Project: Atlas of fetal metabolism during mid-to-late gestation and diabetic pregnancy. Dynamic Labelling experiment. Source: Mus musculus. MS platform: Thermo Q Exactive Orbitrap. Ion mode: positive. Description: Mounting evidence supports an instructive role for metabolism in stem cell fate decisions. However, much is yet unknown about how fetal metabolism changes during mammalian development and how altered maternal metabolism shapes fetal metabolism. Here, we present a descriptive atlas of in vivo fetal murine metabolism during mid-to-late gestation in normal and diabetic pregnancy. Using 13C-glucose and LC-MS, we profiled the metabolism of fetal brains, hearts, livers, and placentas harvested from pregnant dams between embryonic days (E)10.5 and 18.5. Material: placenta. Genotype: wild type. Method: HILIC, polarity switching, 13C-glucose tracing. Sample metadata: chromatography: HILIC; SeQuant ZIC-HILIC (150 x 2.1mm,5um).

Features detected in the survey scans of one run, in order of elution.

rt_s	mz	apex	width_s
1482	121.0280	2.6e3	55
1482	92.0578	2.6e3	31
1482	541.3968	2.5e3	38
1486	445.1178	2.9e3	83
1486	185.1530	2.9e3	62
1486	153.1018	2.7e3	34
1486	314.3038	2.6e3	17
1486	427.1795	2.4e3	34
1489	112.1020	3.1e3	41
1489	72.0448	3.1e3	55
1489	157.0851	3.1e3	100
1489	336.1788	2.7e3	28
1493	212.0860	4.5e3	38
1493	133.0856	3.4e3	69
1493	149.1167	2.9e3	31
1493	144.0805	2.5e3	93
1496	128.9490	5.8e4	24
1496	100.0394	3.4e3	121
1496	784.7417	2.8e3	21
1496	101.0790	2.7e3	21
1499	897.7523	3.6e3	31
1499	204.1223	3.2e3	176
1503	234.9290	5.5e3	59
1503	128.9742	3.6e3	121
1503	101.0710	3.5e3	52
1503	526.4287	2.7e3	59
1503	229.1984	2.3e3	42
1503	90.0551	2.3e3	14
1506	128.9481	6.4e4	59
1506	228.1223	3.2e3	107
1506	234.0824	2.4e3	21
1506	199.0957	2.2e3	31
1510	482.4030	3.3e3	31
1510	569.9154	2.4e3	25
1513	103.9557	4.1e3	120
1513	327.3355	3.7e3	21
1513	73.0652	3.5e3	49
1513	529.9226	3.5e3	76
1513	488.4149	3.1e3	28
1513	141.1381	3.0e3	79
1513	98.9842	2.8e3	24
1517	279.0997	2.9e3	45
1517	156.1014	2.4e3	21
1517	497.8535	2.1e3	24
1520	171.1005	4.1e3	114
1524	95.0857	7.3e4	59
1524	128.9681	1.2e4	28
1524	112.1247	5.9e3	118
1524	129.0518	4.6e3	139
1524	314.1779	4.2e3	139
1524	299.3045	3.9e3	114
1524	137.0245	3.1e3	28
1524	286.2730	2.8e3	49
1527	112.1243	5.6e3	106
1527	72.0448	4.0e3	126
1527	393.4421	3.0e3	28
1531	112.0989	5.5e3	89
1531	110.0714	5.2e3	238
1531	194.0974	3.1e3	97
1531	452.3194	3.0e3	17
1531	97.0762	2.9e3	59
1531	512.4135	2.5e3	41
1531	280.2624	2.3e3	45
1534	102.0914	3.0e4	73
1534	212.0837	5.7e3	21
1534	141.1019	3.8e3	142
1534	344.2264	3.3e3	165
1534	157.0856	3.2e3	38
1538	113.1183	7.4e3	56
1538	275.2567	3.4e3	25
1541	146.9249	4.6e3	149
1541	427.1794	2.5e3	41
1544	112.1079	2.9e4	97
1544	846.7463	3.4e3	21
1544	150.1118	3.3e3	24
1544	707.8083	3.1e3	24
1548	95.0857	7.5e4	31
1548	121.0280	4.5e3	48
1548	97.0398	3.3e3	38
1552	130.9573	7.7e4	117
1552	212.1051	4.7e3	82
1552	105.0699	4.4e3	152
1552	141.1382	3.5e3	44
1552	99.0441	3.4e3	204
1552	110.1044	3.2e3	35
1552	169.9793	3.1e3	24
1552	280.1610	2.7e3	52
1555	230.2468	2.5e4	34
1555	151.0861	3.3e3	44
1555	315.2516	3.3e3	55
1555	87.0443	3.2e3	69
1555	919.7348	3.1e3	24
1555	128.9921	3.0e3	35
1555	182.0840	3.0e3	78
1555	817.7167	2.8e3	24
1559	128.9479	7.0e4	21
1559	112.1156	5.5e4	141
1559	153.1269	4.2e3	173
1559	250.9989	3.8e3	142
1559	214.1792	2.9e3	31
1559	463.9517	2.9e3	31
1562	572.8189	2.7e3	24
1569	897.7538	3.3e3	55
1569	188.0263	3.1e3	37
1569	185.1530	2.5e3	65
1569	262.1423	2.3e3	41
1572	99.0805	3.6e3	23
1572	98.9843	2.9e3	105
1572	112.0506	2.8e3	48
1572	163.0383	2.7e3	27
1575	795.7347	4.5e3	20
1575	452.3192	4.4e3	44
1575	136.1118	4.4e3	44
1575	128.8361	3.7e3	127
1575	380.8927	3.3e3	27
1575	171.1006	3.0e3	17
1575	101.0711	2.7e3	21
1575	294.8720	2.5e3	23
1579	128.9484	8.4e4	41
1579	128.9639	1.2e4	62
1579	128.9369	1.1e4	86
1579	866.7232	4.9e3	130
1579	888.7365	4.8e3	129
1579	552.3877	3.6e3	90
1582	625.7997	9.5e3	78
1582	572.8025	5.7e3	23
1582	855.7615	5.6e3	41
1582	156.1377	3.9e3	101
1582	214.0277	3.6e3	72
1582	340.9017	3.4e3	27
1582	637.7922	3.2e3	130
1582	393.4423	3.2e3	37
1582	487.8661	2.5e3	40
1582	239.0879	2.5e3	44
1586	135.0800	3.6e3	34
1586	180.1014	3.3e3	193
1586	96.0807	3.1e3	72
1586	427.0033	2.8e3	24
1589	910.7182	6.7e3	71
1589	699.7933	4.3e3	88
1589	130.0647	4.1e3	93
1589	615.3099	3.0e3	17
1589	314.3041	3.0e3	48
1592	202.2158	9.2e3	34
1592	212.0838	6.5e3	20
1592	234.9011	5.2e3	86
1592	140.9707	4.7e3	38
1592	753.7446	4.5e3	68
1592	212.0863	4.2e3	20
1592	198.1119	4.0e3	40
1592	531.8289	3.3e3	113
1592	128.9754	2.9e3	27
1592	117.0698	2.6e3	58
1596	711.7525	6.0e3	103
1596	128.9145	4.0e3	54
1596	274.8894	3.6e3	20
1599	91.0545	2.7e4	51
1599	886.7621	4.3e3	24
1599	877.7446	3.9e3	54
1599	150.1118	3.8e3	34
1599	336.1276	2.8e3	48
1599	88.0218	2.7e3	41
1603	837.7247	6.3e3	126
1603	153.1382	4.5e3	54
1603	141.1020	3.7e3	41
1603	647.7817	3.5e3	31
1606	102.0914	3.1e4	58
1606	112.1085	2.7e4	61
1606	112.0758	7.9e3	44
1606	323.9018	3.6e3	54
1606	173.1360	3.2e3	38
1606	488.4146	3.0e3	72
1609	95.0857	7.9e4	41
1609	112.1139	6.9e4	20
1609	700.7634	4.9e3	185
1609	124.0390	4.6e3	20
1609	96.0791	4.5e3	171
1609	84.9634	4.4e3	106
1609	314.1779	3.2e3	27
1613	90.0916	3.9e4	71
1613	91.0545	2.6e4	14
1613	234.9272	7.8e3	123
1613	573.9492	4.8e3	203
1613	203.1828	3.7e3	92
1613	593.8282	3.6e3	58
1613	677.8103	3.2e3	37
1613	112.0508	3.0e3	37
1616	396.8470	4.8e3	144
1616	530.4054	3.9e3	34
1616	833.7805	3.8e3	41
1616	171.1008	3.7e3	21
1616	151.0862	3.6e3	38
1616	805.7568	3.4e3	24
1616	509.8481	3.4e3	74
1616	239.0881	2.9e3	34
1616	194.0977	2.5e3	44
1620	130.1586	5.9e4	123
1620	274.9247	9.2e3	21
1620	113.1184	8.0e3	44
1620	215.1635	5.6e3	78
1620	128.9925	4.7e3	44
1620	593.8040	4.7e3	108
1620	157.0968	4.6e3	20
1620	466.8544	4.5e3	147
1620	359.8860	4.0e3	34
1620	784.7432	3.7e3	17
1620	198.1846	3.5e3	65
1623	95.0857	8.2e4	37
1623	112.1079	2.9e4	95
1623	401.2458	3.8e3	61
1627	773.7532	5.1e3	47
1627	615.8114	4.5e3	71
1627	678.7673	3.9e3	44
1627	206.0245	3.6e3	44
1630	216.0795	2.7e3	34
1630	253.9229	2.6e3	21
1633	130.1586	6.9e4	13
1633	112.1069	3.2e4	23
1633	835.7536	6.0e3	130
1633	144.1380	4.0e3	17
1633	156.0415	4.0e3	40
1633	214.1793	3.4e3	37
1637	91.0545	2.6e4	31
1637	344.2265	3.5e3	41
1637	279.0995	3.1e3	54
1637	510.3969	2.8e3	20
1637	258.2419	2.7e3	27
1640	223.1684	2.3e3	13
1643	112.0994	4.7e3	44
1643	147.0801	4.1e3	24
1643	283.1017	3.5e3	58
1643	314.3043	3.0e3	44
1643	526.4296	2.8e3	24
1643	866.7224	2.7e3	20
1647	113.1184	8.5e3	34
1647	280.1612	2.5e3	24
1650	274.8966	7.0e3	27
1650	310.3094	4.7e3	20
1653	466.8547	5.3e3	43
1653	90.0552	2.8e3	37
1660	128.9671	1.2e4	37
1660	452.3194	2.5e3	20
1670	90.0916	3.9e4	20
